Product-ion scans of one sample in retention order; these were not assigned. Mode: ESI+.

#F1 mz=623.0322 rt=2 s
mz,intensity
125.992,4
269.936,5
287.946,6
289.941,6
290.925,4
291.939,4
311.954,5
329.956,5
331.954,11
333.949,5
351.958,11
352.946,4
353.956,5
373.963,5
393.970,24
395.967,4
413.975,16
415.970,13
455.986,19
457.984,6
475.993,24
477.988,43
478.979,4
540.006,100
541.011,12
558.016,35
559.012,4
623.030,88

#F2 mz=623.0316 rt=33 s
mz,intensity
245.936,4
248.981,4
267.942,4
269.936,5
287.946,6
289.942,8
290.925,5
291.941,7
329.960,5
331.953,13
333.946,5
351.960,10
353.957,6
373.961,5
393.969,28
395.969,6
413.976,16
415.975,15
455.989,21
457.974,6
475.995,26
477.991,39
478.982,6
539.912,9
540.005,100
541.007,11
558.017,36
623.033,87

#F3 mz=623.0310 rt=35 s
mz,intensity
245.938,6
269.937,5
274.932,5
287.945,6
289.940,9
291.935,4
329.952,6
331.956,12
333.946,4
349.960,4
351.955,11
353.956,6
373.963,4
391.974,4
393.971,25
413.976,16
415.970,16
455.987,20
457.987,6
475.995,26
477.988,49
478.981,6
496.002,4
540.006,100
541.000,15
558.014,31
559.028,5
623.032,96

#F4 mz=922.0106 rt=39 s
mz,intensity
206.019,4
222.017,5
233.092,4
258.073,4
269.141,4
346.050,4
677.975,9
789.983,7
922.014,100

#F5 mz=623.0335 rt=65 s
mz,intensity
125.990,4
204.976,4
247.932,4
269.938,6
287.942,5
289.941,9
290.928,5
291.938,5
329.960,5
331.952,14
351.958,11
353.954,5
373.967,5
391.979,4
393.971,23
395.964,4
413.977,17
415.975,15
455.984,23
457.983,7
475.992,24
477.991,39
478.984,6
540.006,100
541.012,14
558.016,41
559.025,4
623.032,95

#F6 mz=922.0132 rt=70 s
mz,intensity
301.120,5
302.960,3
622.005,3
636.424,3
789.927,3
922.019,100

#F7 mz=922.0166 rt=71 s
mz,intensity
204.087,3
207.050,2
274.928,2
301.139,3
317.091,3
612.927,3
694.072,3
790.004,4
922.010,100

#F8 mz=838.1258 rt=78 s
mz,intensity
144.055,2
144.080,9
217.068,4
217.100,11
218.048,4
218.092,100
219.094,11
220.092,3
621.908,2
622.030,32
623.038,6

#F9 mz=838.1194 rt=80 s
mz,intensity
144.077,8
145.086,3
217.097,11
218.092,100
219.094,12
622.027,29
623.039,5

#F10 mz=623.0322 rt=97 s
mz,intensity
245.934,3
287.945,6
289.942,9
290.928,5
291.936,4
311.947,4
329.954,4
331.954,14
333.948,4
351.961,11
352.942,3
353.953,6
373.962,4
391.974,4
393.969,24
395.965,5
413.973,17
415.974,15
455.987,19
457.984,7
475.994,25
477.987,40
478.974,4
540.006,100
541.012,13
558.017,32
559.013,4
623.029,83

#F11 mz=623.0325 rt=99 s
mz,intensity
245.938,3
269.934,3
274.931,4
287.944,5
289.942,9
290.927,5
291.940,5
331.953,9
333.947,4
351.959,7
353.948,4
373.966,5
391.975,4
393.969,21
395.965,5
413.974,16
415.973,14
455.990,20
457.979,7
475.993,24
477.988,39
478.991,5
494.001,4
540.006,100
541.009,14
558.016,34
559.021,6
623.032,85

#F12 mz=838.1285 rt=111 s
mz,intensity
131.001,3
144.082,12
145.083,4
217.095,8
218.092,100
219.098,10
539.996,2
621.937,4
622.031,36
623.035,4

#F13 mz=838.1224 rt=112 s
mz,intensity
144.078,6
217.096,11
218.091,100
219.096,13
622.033,23
623.027,4

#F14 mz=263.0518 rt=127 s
mz,intensity
116.073,15
130.061,15
132.082,11
156.081,9
160.080,10
188.074,10
194.014,12
219.150,100

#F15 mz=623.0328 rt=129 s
mz,intensity
245.935,4
269.934,5
287.947,5
289.942,6
291.937,4
311.947,4
329.956,5
331.950,10
333.954,4
351.961,9
353.953,5
371.969,4
373.963,4
391.974,4
393.969,25
395.970,4
413.979,17
415.971,13
455.986,22
457.986,6
475.994,23
477.991,39
478.987,5
540.006,100
541.009,12
558.016,31
559.020,4
623.030,87

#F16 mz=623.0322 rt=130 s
mz,intensity
125.991,5
269.934,5
287.949,4
288.929,3
289.944,7
290.926,5
291.938,3
329.960,5
331.954,15
333.944,4
351.961,9
352.943,3
353.958,6
373.962,6
393.970,27
395.967,5
413.975,12
415.974,16
455.987,20
457.982,7
475.994,24
477.989,45
478.985,4
540.006,100
541.007,14
558.017,31
559.018,5
623.034,78

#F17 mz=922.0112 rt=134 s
mz,intensity
135.007,2
263.053,3
301.117,3
436.011,3
481.403,3
556.507,3
677.979,4
723.134,2
789.981,2
792.576,2
840.300,2
922.017,100

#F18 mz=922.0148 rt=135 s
mz,intensity
205.026,2
371.100,2
453.905,2
745.057,2
790.006,3
790.923,2
922.013,100

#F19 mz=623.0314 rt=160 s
mz,intensity
247.934,4
269.940,5
289.945,8
290.925,4
291.941,6
311.944,5
329.955,4
331.954,14
351.960,9
353.957,4
371.967,4
373.960,5
393.969,24
395.965,5
411.979,3
413.979,15
415.974,15
455.987,20
457.987,7
475.994,26
477.990,41
478.997,5
540.006,100
541.009,12
542.018,4
558.019,34
559.020,4
623.032,99

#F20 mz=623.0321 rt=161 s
mz,intensity
125.991,6
247.932,4
287.948,6
289.943,6
291.931,4
311.948,5
329.957,4
331.953,15
333.948,5
351.961,12
371.969,4
373.966,4
393.973,26
395.969,6
411.982,4
413.974,18
415.974,18
416.963,4
455.988,22
457.984,6
475.992,27
477.990,41
478.983,6
540.006,100
541.006,10
558.018,40
559.017,4
623.033,93

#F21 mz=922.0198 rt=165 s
mz,intensity
114.065,2
142.077,2
301.069,19
302.071,3
303.066,3
320.014,3
526.121,2
614.310,2
622.026,3
789.982,3
790.021,4
922.010,100

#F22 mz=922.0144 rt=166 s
mz,intensity
146.050,2
301.072,23
302.065,3
377.145,2
399.131,3
406.146,2
485.240,2
599.679,2
622.041,3
646.547,3
748.145,3
771.031,2
790.005,5
922.011,100

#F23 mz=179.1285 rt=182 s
mz,intensity
103.037,5
103.061,6
110.074,7
121.025,9
130.086,7
133.024,10
135.043,31
136.077,11
136.931,7
138.036,9
148.984,9
149.022,100
163.040,80

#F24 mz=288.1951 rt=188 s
mz,intensity
98.061,7
109.986,5
110.044,5
110.067,7
119.003,5
120.088,7
134.065,8
147.064,5
158.057,10
162.034,5
165.124,5
166.085,4
172.079,5
173.964,5
179.020,5
185.041,5
202.053,5
206.110,6
208.120,5
225.104,6
227.116,7
229.120,5
229.159,5
240.131,5
250.130,5
256.109,13
260.971,5
288.196,100

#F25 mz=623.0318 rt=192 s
mz,intensity
125.994,4
204.976,4
287.947,6
289.943,6
291.937,4
309.948,3
329.955,5
331.950,13
333.948,5
351.957,11
352.945,4
353.957,5
373.963,6
393.968,28
395.966,5
413.977,20
415.972,14
416.957,4
455.990,19
457.987,6
475.993,26
477.990,42
478.989,6
540.007,100
541.011,12
558.017,37
559.025,5
623.031,89

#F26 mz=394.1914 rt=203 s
mz,intensity
98.022,9
116.069,8
116.121,5
120.082,12
121.078,6
136.077,9
146.015,6
149.019,9
150.087,7
155.128,6
156.073,8
156.104,14
168.083,7
175.125,7
183.120,10
185.101,5
190.124,6
201.054,5
201.123,100
202.127,11
210.078,6
234.134,7
235.113,9
241.171,7
245.086,7
282.210,6
286.138,6
335.078,5

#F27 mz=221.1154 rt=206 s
mz,intensity
104.047,6
110.071,100
111.082,8
117.055,5
120.087,5
130.068,42
131.068,5
132.078,5
142.074,5
146.056,7
147.041,6
157.071,6
159.091,12
163.125,5
166.082,9
169.076,8
170.068,10
182.077,8
183.055,6
188.068,10
189.051,6
190.038,5
204.137,5
205.098,10
206.976,5
213.096,7

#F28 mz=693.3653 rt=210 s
mz,intensity
110.077,6
120.082,12
152.058,9
155.081,18
166.029,8
166.055,41
169.125,9
199.138,7
199.169,8
247.106,6
248.170,7
249.125,8
274.159,13
302.149,24
305.148,6
306.153,10
313.128,24
370.130,14
379.097,7
403.166,18
403.208,14
404.199,7
421.236,7
467.190,100
468.200,27
469.141,8
469.206,11
598.210,8

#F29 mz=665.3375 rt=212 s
mz,intensity
116.071,11
125.073,13
130.064,9
136.073,20
159.092,24
170.064,7
187.070,7
235.141,15
256.143,70
257.137,15
261.126,15
263.103,7
263.134,11
284.137,100
285.144,16
288.141,8
289.116,23
290.112,10
302.143,6
306.094,7
306.144,31
307.145,13
385.191,16
386.198,8
403.197,92
404.191,21
622.019,7
647.266,6

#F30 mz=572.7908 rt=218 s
mz,intensity
126.057,16
136.076,84
167.080,17
185.090,26
195.109,36
213.085,51
213.123,25
214.088,14
214.127,17
235.145,100
263.134,14
266.146,13
330.164,52
331.174,28
342.177,15
359.170,26
360.183,17
428.225,13
439.230,17
456.209,26
457.234,13
536.250,19
553.210,14
553.279,70
554.282,24
555.270,15
570.251,15
571.261,19

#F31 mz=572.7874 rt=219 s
mz,intensity
120.080,13
126.057,22
136.076,76
167.089,10
185.092,19
195.111,27
213.088,64
213.123,20
214.090,11
233.117,11
235.143,100
236.140,10
245.132,23
263.140,33
330.164,55
342.179,12
359.169,19
428.235,13
439.226,25
456.218,21
457.231,10
525.273,10
536.247,12
553.268,71
554.232,12
554.274,29
570.226,20
571.228,12

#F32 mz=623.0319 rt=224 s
mz,intensity
125.993,5
269.937,4
274.931,4
287.950,7
289.942,6
290.930,5
291.931,5
311.943,5
329.958,4
331.951,14
351.960,10
353.955,5
373.964,5
391.972,5
393.971,26
411.979,4
413.975,14
415.967,12
455.990,18
457.985,8
475.994,22
477.990,46
478.993,6
540.006,100
541.006,14
558.014,32
559.023,4
623.030,87

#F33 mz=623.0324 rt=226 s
mz,intensity
125.992,4
245.940,4
269.937,4
289.944,6
290.929,6
291.937,5
329.949,4
331.952,14
333.949,5
351.955,8
352.949,4
353.954,6
373.961,5
391.975,4
393.969,19
395.969,5
413.975,13
415.968,12
455.987,21
457.980,5
475.990,20
477.989,40
478.978,6
539.872,4
540.005,97
541.013,15
558.016,37
623.030,100

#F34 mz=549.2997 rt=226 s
mz,intensity
119.089,5
126.024,10
193.095,7
213.169,6
220.061,7
236.058,22
250.071,6
273.189,6
305.215,5
333.211,5
349.211,5
351.220,5
378.274,19
379.277,10
396.288,40
397.223,6
397.297,16
398.253,15
406.276,5
424.286,7
472.379,9
474.218,5
476.244,8
493.230,5
531.281,17
532.295,12
534.246,5
549.298,100

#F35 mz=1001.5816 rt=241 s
mz,intensity
201.163,2
337.250,3
450.266,29
451.269,8
452.266,2
462.267,15
463.268,4
468.276,5
480.275,100
481.279,26
482.278,9
498.288,9
499.293,3
516.295,3

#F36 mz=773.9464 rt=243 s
mz,intensity
337.252,2
462.266,9
463.268,3
480.276,100
481.279,29
482.277,9
498.286,13
499.290,4
516.297,5

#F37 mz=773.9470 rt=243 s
mz,intensity
337.250,2
462.266,10
463.270,3
480.276,100
481.279,29
482.278,9
498.286,13
499.289,4
516.298,6

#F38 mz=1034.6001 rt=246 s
mz,intensity
337.250,2
462.266,12
463.269,4
480.276,100
481.279,32
482.277,9
483.279,2
498.286,15
499.290,5
516.296,8
517.300,2

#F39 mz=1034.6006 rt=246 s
mz,intensity
337.251,3
462.266,12
463.269,4
480.276,100
481.280,31
482.277,9
498.286,15
499.290,4
516.297,7
517.301,2

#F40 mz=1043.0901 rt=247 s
mz,intensity
462.264,8
480.275,100
481.279,27
482.280,9
483.278,2
498.288,39
499.291,13
500.281,4
516.298,36
517.302,9
518.298,3
520.273,6
538.279,84
539.283,28
540.284,8
541.276,2
1031.596,6
1032.601,3

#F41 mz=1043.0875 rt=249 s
mz,intensity
462.268,6
480.277,100
481.279,31
482.277,10
498.285,43
499.288,13
500.287,4
516.295,30
517.302,11
518.294,3
520.269,6
538.281,79
539.282,25
540.282,8
1031.574,4
1032.607,2

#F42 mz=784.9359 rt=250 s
mz,intensity
201.165,2
255.213,2
337.250,3
462.263,8
463.269,3
480.135,3
480.276,100
481.280,34
482.276,6
483.283,3
498.289,10
499.291,2
502.258,12
503.269,4
516.304,4
520.272,23
521.275,8
538.279,78
539.285,20
540.283,7

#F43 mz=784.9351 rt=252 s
mz,intensity
224.054,3
285.263,2
337.247,3
462.264,7
463.276,4
480.276,100
481.280,35
482.274,10
498.285,11
499.301,2
502.265,13
503.264,4
516.307,3
517.291,2
520.269,30
521.206,2
521.272,9
538.281,87
539.284,22
540.279,7
541.285,3

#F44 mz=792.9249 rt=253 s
mz,intensity
126.023,3
201.170,5
255.210,3
337.253,7
338.249,2
462.263,11
463.264,4
480.276,100
481.281,33
482.284,7
498.259,2
498.287,4
502.264,2
518.240,4
520.272,5
521.282,2
536.240,3
538.263,8
539.288,3

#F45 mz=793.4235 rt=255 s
mz,intensity
126.024,2
149.131,3
175.148,4
201.162,3
215.179,2
224.061,3
255.204,2
327.278,2
337.251,5
338.245,3
370.169,3
462.263,12
463.237,4
463.277,5
480.278,100
481.282,34
482.279,12
483.281,2
498.293,6
502.257,4
516.281,2
518.231,7
519.232,3
520.269,6
521.273,2
536.241,3
538.281,12
539.278,4

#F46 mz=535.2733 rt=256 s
mz,intensity
126.022,11
145.102,4
147.115,7
148.005,43
149.130,9
161.131,6
175.146,13
189.161,4
201.165,18
202.167,7
215.182,9
224.061,6
255.208,8
309.257,10
337.253,22
338.256,5
462.255,10
463.266,10
480.279,86
481.279,34
482.279,9
484.255,5
502.259,100
503.258,11
518.223,46
519.219,12
520.266,36
521.271,5

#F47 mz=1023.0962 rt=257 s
mz,intensity
480.141,3
480.277,100
481.281,31
482.235,3
482.278,9
483.285,3
498.189,3
498.286,38
499.248,6
499.290,9
500.281,4
516.301,22
517.302,9
518.291,4
1013.592,4
1014.601,4

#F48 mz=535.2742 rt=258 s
mz,intensity
126.020,6
147.121,4
148.004,32
149.133,4
161.133,6
175.115,4
175.148,10
189.163,5
201.161,18
215.180,5
224.058,7
255.209,8
309.256,7
318.131,4
337.246,12
462.264,16
463.270,5
480.174,5
480.275,68
481.279,22
482.270,8
484.246,5
502.258,100
503.261,10
518.151,3
518.223,38
519.231,11
520.272,38

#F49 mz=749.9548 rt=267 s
mz,intensity
208.063,2
339.267,3
464.281,100
465.285,30
466.283,10
482.291,13
483.295,4
500.304,2

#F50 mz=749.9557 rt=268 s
mz,intensity
339.268,3
464.281,100
465.285,31
466.283,9
482.291,12
483.296,4
500.300,2

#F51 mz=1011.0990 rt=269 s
mz,intensity
464.281,100
465.285,30
466.279,9
478.260,10
479.264,2
480.277,12
481.280,3
482.292,41
483.297,13
484.296,4
498.295,3
500.301,16
501.309,5
504.274,5
516.294,3
522.285,47
523.288,16
524.286,5
999.607,8
1000.611,4
1001.606,3

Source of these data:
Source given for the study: animalia
Mass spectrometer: maXis
Preparation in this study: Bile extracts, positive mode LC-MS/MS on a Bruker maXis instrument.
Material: bile
Method: positive mode LC-MS/MS, maXis
Study: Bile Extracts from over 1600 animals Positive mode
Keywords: Bile Acids, Animals, Bile Salts
